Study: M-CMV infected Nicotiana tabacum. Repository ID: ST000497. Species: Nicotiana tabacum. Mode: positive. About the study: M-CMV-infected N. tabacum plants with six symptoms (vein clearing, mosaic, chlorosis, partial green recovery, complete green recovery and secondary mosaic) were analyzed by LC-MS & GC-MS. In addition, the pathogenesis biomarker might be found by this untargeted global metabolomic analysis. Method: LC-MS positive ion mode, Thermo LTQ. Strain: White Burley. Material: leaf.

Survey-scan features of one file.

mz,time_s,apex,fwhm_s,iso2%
390.3,254,4.6e4,2,-
250.2,254,3.1e4,3,-
395.3,254,2.1e4,3,-
327.3,254,1.4e4,3,-
341.4,254,1.2e4,3,-
446.4,254,1.2e4,2,-
396.4,254,1.1e4,3,-
749.6,254,1.1e4,7,-
388.3,254,1.1e4,8,-
309.2,255,2.6e4,3,-
260.1,255,2.4e4,2,-
238.2,256,3.1e4,2,-
294.2,256,2.0e4,2,-
155.1,256,1.4e4,40,-
362.3,256,1.3e4,6,-
175.1,256,1.3e4,18,-
157.1,256,1.8e4,28,-
133.0,257,2.3e4,68,-
237.2,257,1.4e4,9,-
433.3,257,2.9e4,2,-
955.6,257,2.0e4,2,-
954.5,257,1.9e4,2,-
392.3,257,1.6e4,9,-
346.2,257,1.4e4,2,-
273.3,257,1.1e4,4,-
645.4,257,1.0e4,2,-
268.1,257,2.1e4,2,-
640.2,257,1.7e4,2,-
125.0,258,1.3e4,27,-
101.0,259,2.1e4,46,-
317.5,259,1.8e4,3,-
344.3,259,1.4e4,3,-
244.2,259,1.4e4,3,-
323.4,259,3.1e4,2,-
520.2,259,1.4e4,5,-
496.5,259,1.1e4,3,-
405.3,260,3.7e4,2,-
390.3,260,3.3e4,2,-
208.2,260,2.5e4,3,-
406.3,260,2.2e4,2,-
231.2,260,1.6e4,3,-
301.3,260,4.4e4,26,-
300.2,260,2.0e4,3,-
404.4,260,1.9e4,3,-
389.3,260,1.5e4,2,-
326.3,260,1.3e4,3,-
488.2,260,5.9e4,2,-
381.4,260,2.9e4,2,-
493.3,260,2.9e4,2,-
286.2,260,1.9e4,4,-
162.1,260,1.5e4,22,-
315.3,260,1.4e4,3,-
322.4,260,1.3e4,3,-
500.3,260,1.1e4,5,-
243.3,260,1.1e4,2,-
265.3,260,1.0e4,5,-
303.5,261,2.6e4,7,-
378.5,261,1.8e4,2,-
375.3,261,1.5e4,2,-
331.3,261,1.4e4,3,-
312.4,261,1.3e4,3,-
330.3,261,1.2e4,3,-
178.1,261,1.2e4,4,-
357.3,262,6.0e4,2,-
352.1,262,3.9e4,2,-
143.1,262,1.5e4,90,-
351.5,262,1.0e4,3,-
372.2,262,5.6e4,2,-
105.1,262,3.3e4,17,-
377.3,262,2.0e4,4,-
422.3,262,1.0e4,6,-
371.5,263,2.0e4,3,-
114.0,263,2.0e4,60,-
189.1,263,1.7e4,17,-
220.2,263,2.5e4,2,-
225.2,263,1.4e4,5,-
92.1,263,1.2e4,5,-
262.3,263,1.1e4,3,-
441.3,263,1.0e4,9,-
547.7,264,2.0e4,3,-
429.3,264,1.0e4,7,-
386.5,264,1.1e4,6,-
967.5,265,1.4e4,5,-
382.3,266,1.3e4,3,-
387.4,266,1.2e4,3,-
829.6,267,3.6e4,3,-
483.2,267,2.4e4,4,-
115.1,267,2.0e4,78,-
587.5,267,1.5e4,2,-
420.4,267,1.0e4,3,-
374.2,268,2.2e4,3,-
346.3,268,1.7e4,2,-
433.4,269,5.0e4,2,-
954.6,269,4.4e4,2,29
411.1,269,3.1e4,2,-
249.2,269,1.8e4,3,-
557.2,269,1.6e4,2,-
222.2,269,1.6e4,5,-
428.2,269,1.4e4,3,-
427.5,269,1.3e4,4,-
329.3,269,1.1e4,4,-
579.4,269,1.0e4,4,-
530.4,269,1.3e4,2,-
598.4,269,2.7e4,2,-
603.4,269,1.9e4,2,-
452.3,269,1.8e4,3,-
465.3,269,1.6e4,2,-
457.4,269,1.2e4,3,-
328.2,269,1.2e4,3,-
597.7,269,1.0e4,3,-
638.5,270,2.1e4,2,25
637.5,270,1.8e4,2,-
361.3,270,1.5e4,3,-
305.2,270,4.0e4,2,-
86.4,270,3.4e4,2,-
291.2,270,1.7e4,2,-
313.3,270,1.3e4,2,-
323.2,270,1.1e4,5,-
314.4,270,1.0e4,6,-
546.5,270,1.0e4,5,-
363.4,271,4.0e4,2,-
325.3,271,3.7e4,2,-
348.3,271,2.6e4,2,-
854.4,271,1.8e4,2,-
107.0,271,1.5e4,23,-
349.2,271,1.2e4,2,-
129.1,271,2.0e4,28,-
372.3,271,1.8e4,3,-
393.3,272,1.1e4,3,-
523.4,272,3.2e4,3,-
524.4,272,2.8e4,2,21
220.1,272,1.4e4,4,-
296.1,272,1.4e4,7,-
727.5,272,1.2e4,3,-
886.2,272,1.2e4,2,-
398.4,272,1.2e4,3,-
881.9,272,1.1e4,3,-
545.5,272,1.1e4,4,-
520.3,272,1.1e4,6,-
467.3,272,1.0e4,3,-
230.2,273,3.7e4,2,-
402.4,273,1.4e4,3,-
252.2,273,1.3e4,3,-
700.4,273,1.2e4,3,-
699.6,273,1.0e4,3,-
425.3,273,4.5e4,2,-
574.3,273,1.5e4,3,-
374.2,273,5.5e4,2,-
420.3,273,3.4e4,3,-
379.3,273,2.0e4,3,-
522.4,274,1.5e4,4,-
236.1,274,1.2e4,27,-
823.5,274,1.2e4,2,-
926.2,274,2.3e4,2,-
377.3,275,1.9e4,2,-
311.3,275,1.2e4,5,-
854.6,275,1.0e4,2,-
214.2,275,2.0e4,2,-
312.3,275,2.0e4,2,-
313.3,275,1.4e4,2,-
253.2,276,2.7e4,2,-
827.5,277,3.4e4,2,17
372.2,277,3.2e4,4,-
254.2,277,2.4e4,3,-
462.4,277,1.5e4,2,-
297.2,277,1.3e4,5,-
255.3,277,1.3e4,7,-
342.4,277,1.0e4,5,-
438.9,277,5.9e4,2,-
440.0,277,3.1e4,2,-
286.6,277,2.9e4,4,-
296.2,277,2.2e4,2,-
340.2,277,1.5e4,2,-
299.1,277,1.5e4,2,-
240.2,277,1.2e4,3,-
450.4,277,1.2e4,4,-
247.2,277,1.1e4,5,-
341.3,277,1.1e4,3,-
437.8,277,1.2e4,2,-
230.2,278,3.6e4,3,-
282.3,278,1.4e4,9,-
473.3,278,4.6e4,2,-
396.4,278,1.7e4,3,-
386.2,278,1.5e4,2,-
464.3,278,1.4e4,4,-
794.3,278,1.4e4,9,-
394.3,279,4.3e4,2,-
395.3,279,3.6e4,2,-
373.4,279,3.2e4,2,-
326.4,279,3.0e4,2,-
327.4,279,2.9e4,2,-
393.2,279,2.1e4,2,-
328.4,279,1.5e4,4,-
461.8,279,1.4e4,2,-
536.3,279,1.2e4,4,-
966.6,279,1.1e4,3,-
881.5,279,1.1e4,4,-
458.4,279,1.0e4,1,-
325.4,279,2.0e4,2,-
387.3,279,1.6e4,2,-
